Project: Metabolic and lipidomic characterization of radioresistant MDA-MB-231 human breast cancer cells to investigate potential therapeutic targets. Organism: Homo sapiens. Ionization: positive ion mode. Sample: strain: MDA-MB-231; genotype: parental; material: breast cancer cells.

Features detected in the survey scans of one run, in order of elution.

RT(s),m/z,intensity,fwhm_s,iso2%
68,831.5,1.6e4,1,-
68,896.4,3.0e4,8,-
68,596.3,2.0e4,3,-
68,1042.6,1.9e4,3,-
68,508.6,2.7e4,7,-
68,832.8,2.2e4,8,-
68,822.4,2.1e4,6,-
68,537.1,1.9e4,6,-
68,944.2,1.8e4,5,-
68,1072.0,1.7e4,3,-
68,598.3,1.7e4,3,-
68,808.5,2.5e4,5,-
68,782.6,3.5e4,6,-
68,819.9,3.3e4,3,-
68,812.4,2.6e4,2,-
68,610.1,2.5e4,2,-
68,1041.5,2.1e4,7,-
68,592.4,2.0e4,7,-
68,814.1,1.7e4,2,-
68,562.6,3.1e4,1,-
68,592.9,2.5e4,10,-
68,531.9,2.2e4,2,-
68,684.0,2.2e4,4,-
68,704.9,2.0e4,2,-
68,841.0,2.0e4,4,-
68,1071.7,1.6e4,1,-
68,1009.8,3.2e4,8,-
68,816.5,3.1e4,9,-
68,895.4,2.7e4,5,-
68,748.5,2.1e4,9,-
68,792.4,1.9e4,7,-
68,744.4,1.8e4,2,-
68,704.4,2.4e4,2,-
68,608.5,2.3e4,4,-
68,1041.3,2.1e4,1,-
68,685.0,2.0e4,15,-
68,807.1,2.0e4,2,-
68,535.3,1.9e4,1,-
68,1083.1,1.7e4,1,-
69,774.5,2.4e4,8,-
69,820.7,2.4e4,1,-
69,775.2,2.3e4,7,-
69,564.3,3.1e4,5,-
69,808.7,2.9e4,5,-
69,810.5,2.5e4,5,-
69,1168.4,2.5e4,2,-
69,774.5,2.2e4,5,-
69,1155.9,1.8e4,1,-
69,754.6,1.6e4,2,-
69,608.8,2.8e4,10,-
69,762.7,2.6e4,2,-
69,795.4,1.9e4,6,-
69,596.6,1.8e4,3,-
69,817.1,3.4e4,4,-
69,896.1,2.6e4,5,-
69,1034.7,2.2e4,9,-
69,808.0,2.0e4,3,-
69,756.6,1.8e4,4,-
69,823.6,2.4e4,4,-
69,1037.3,2.3e4,6,-
69,895.1,2.2e4,2,-
69,561.1,2.2e4,2,-
69,821.3,2.1e4,3,-
69,686.1,1.7e4,3,-
69,985.4,3.2e4,6,-
69,577.9,2.4e4,7,-
69,596.1,2.1e4,4,-
69,564.9,2.1e4,8,-
69,608.3,2.0e4,2,-
69,508.8,2.0e4,1,-
69,834.8,2.0e4,1,-
69,943.8,1.8e4,4,-
69,734.5,3.4e4,3,-
69,895.4,3.1e4,6,-
69,815.5,2.2e4,6,-
69,1037.6,2.2e4,5,-
69,809.3,2.1e4,8,-
69,719.4,2.0e4,5,-
69,824.2,2.0e4,11,-
69,1030.8,1.8e4,3,-
69,688.2,1.7e4,6,-
70,720.9,2.9e4,1,-
70,562.8,2.6e4,1,-
70,812.5,1.9e4,5,-
70,624.9,1.9e4,10,-
70,598.7,1.7e4,12,-
70,610.9,3.1e4,4,-
70,804.7,3.0e4,7,-
70,821.1,2.3e4,6,-
70,747.6,2.2e4,7,-
70,795.9,2.0e4,1,-
70,624.9,1.6e4,10,-
70,759.7,3.4e4,7,-
70,585.1,3.0e4,7,-
70,759.9,2.4e4,1,-
70,576.9,2.4e4,5,-
70,816.0,2.3e4,7,-
70,576.1,2.1e4,5,-
70,772.5,2.1e4,3,-
70,584.5,1.8e4,1,-
